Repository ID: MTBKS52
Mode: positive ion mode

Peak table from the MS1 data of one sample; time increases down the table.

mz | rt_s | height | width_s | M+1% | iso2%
110.320 | 43 | 4.1e1 | 3 | - | -
752.795 | 43 | 4.0e1 | 3 | - | -
110.683 | 43 | 3.9e1 | 3 | - | -
786.745 | 43 | 3.4e1 | 3 | - | -
152.037 | 43 | 3.4e1 | 4 | - | -
116.991 | 43 | 3.0e1 | 3 | - | -
585.850 | 43 | 2.8e1 | 4 | - | -
113.017 | 43 | 2.8e1 | 3 | - | -
240.926 | 43 | 2.7e1 | 3 | - | -
336.907 | 43 | 2.7e1 | 3 | - | -
759.741 | 43 | 1.5e1 | 4 | - | -
525.863 | 43 | 7.3e1 | 3 | - | -
441.851 | 43 | 6.7e1 | 3 | - | -
498.880 | 43 | 6.3e1 | 4 | - | -
263.923 | 43 | 5.1e1 | 4 | - | -
785.755 | 43 | 4.7e1 | 3 | - | -
301.886 | 43 | 4.6e1 | 4 | - | -
615.819 | 43 | 4.5e1 | 3 | - | -
222.899 | 43 | 4.2e1 | 4 | - | -
105.008 | 43 | 4.1e1 | 4 | - | -
129.044 | 43 | 4.0e1 | 4 | - | -
133.000 | 43 | 3.5e1 | 4 | - | -
232.920 | 43 | 3.3e1 | 4 | - | -
367.858 | 43 | 3.1e1 | 3 | - | -
226.897 | 43 | 2.1e1 | 4 | - | -
983.702 | 43 | 2.1e1 | 3 | 88 | -
613.830 | 44 | 7.1e1 | 3 | - | -
868.748 | 44 | 3.8e1 | 3 | - | -
149.956 | 44 | 3.8e1 | 4 | - | -
536.852 | 44 | 2.3e1 | 4 | - | -
468.874 | 44 | 2.1e1 | 3 | - | -
215.909 | 44 | 6.0e1 | 4 | - | -
100.030 | 44 | 5.9e1 | 4 | - | -
141.964 | 44 | 5.0e1 | 4 | - | -
133.062 | 50 | 6.0e1 | 3 | - | -
493.852 | 50 | 4.1e1 | 2 | - | -
544.699 | 51 | 6.7e1 | 4 | - | -
292.802 | 51 | 3.5e1 | 3 | - | -
252.965 | 51 | 7.1e1 | 3 | - | -
120.068 | 51 | 5.8e1 | 4 | - | -
118.089 | 52 | 4.3e1 | 2 | - | -
277.018 | 52 | 2.4e1 | 3 | - | -
203.047 | 53 | 6.4e1 | 5 | - | -
255.094 | 54 | 2.5e1 | 4 | - | -
265.008 | 55 | 6.3e1 | 2 | - | -
1067.208 | 55 | 4.3e1 | 3 | - | -
106.055 | 55 | 2.3e1 | 4 | - | -
324.042 | 56 | 7.5e1 | 3 | - | -
264.013 | 56 | 6.8e1 | 5 | - | -
448.140 | 56 | 6.1e1 | 3 | - | -
475.146 | 56 | 4.8e1 | 4 | - | -
109.032 | 56 | 4.1e1 | 3 | - | -
1033.202 | 56 | 3.9e1 | 2 | - | -
247.034 | 56 | 7.5e1 | 4 | - | -
728.078 | 56 | 6.9e1 | 2 | - | -
738.089 | 56 | 6.5e1 | 4 | - | -
134.048 | 56 | 6.1e1 | 6 | - | -
133.063 | 56 | 5.6e1 | 6 | - | -
1201.141 | 56 | 5.3e1 | 5 | - | -
351.058 | 56 | 4.2e1 | 3 | - | -
631.097 | 56 | 3.9e1 | 3 | - | -
362.989 | 57 | 5.7e1 | 3 | - | -
396.016 | 57 | 5.2e1 | 4 | - | -
744.010 | 57 | 3.9e1 | 3 | - | -
836.063 | 57 | 3.7e1 | 3 | - | -
184.069 | 57 | 3.3e1 | 8 | - | -
861.037 | 58 | 4.4e1 | 3 | - | -
517.968 | 58 | 3.1e1 | 8 | - | -
625.012 | 58 | 2.6e1 | 3 | - | -
169.011 | 59 | 4.5e1 | 4 | - | -
416.851 | 59 | 3.8e1 | 2 | - | -
219.023 | 59 | 3.8e1 | 5 | - | -
210.930 | 59 | 2.6e1 | 5 | - | -
174.888 | 60 | 4.3e1 | 6 | - | -
212.839 | 60 | 4.2e1 | 5 | - | -
994.958 | 60 | 3.1e1 | 4 | - | -
494.988 | 60 | 2.9e1 | 6 | - | -
247.032 | 61 | 4.1e1 | 4 | - | -
652.883 | 61 | 3.6e1 | 6 | - | -
105.115 | 61 | 2.6e1 | 5 | - | -
203.046 | 61 | 1.8e1 | 5 | - | -
508.995 | 62 | 2.6e1 | 4 | - | -
490.143 | 62 | 2.3e1 | 3 | - | -
805.106 | 63 | 1.8e1 | 5 | - | -
189.037 | 64 | 1.7e1 | 7 | - | -
102.062 | 65 | 1.6e1 | 5 | - | -
219.021 | 66 | 2.1e1 | 6 | - | -
304.134 | 66 | 1.7e1 | 4 | - | -
242.983 | 67 | 2.4e1 | 7 | - | -
205.948 | 68 | 2.1e1 | 5 | - | -
531.024 | 68 | 1.9e1 | 4 | - | -
292.996 | 69 | 1.7e1 | 2 | - | -
305.124 | 70 | 1.4e1 | 6 | - | -
335.967 | 70 | 1.3e1 | 3 | - | -
143.032 | 71 | 1.3e1 | 8 | - | -
145.047 | 71 | 1.3e1 | 6 | - | -
123.048 | 72 | 3.1e1 | 10 | - | -
543.094 | 73 | 6.9e1 | 6 | - | -
494.983 | 73 | 2.9e1 | 4 | - | -
113.967 | 73 | 1.5e1 | 11 | - | -
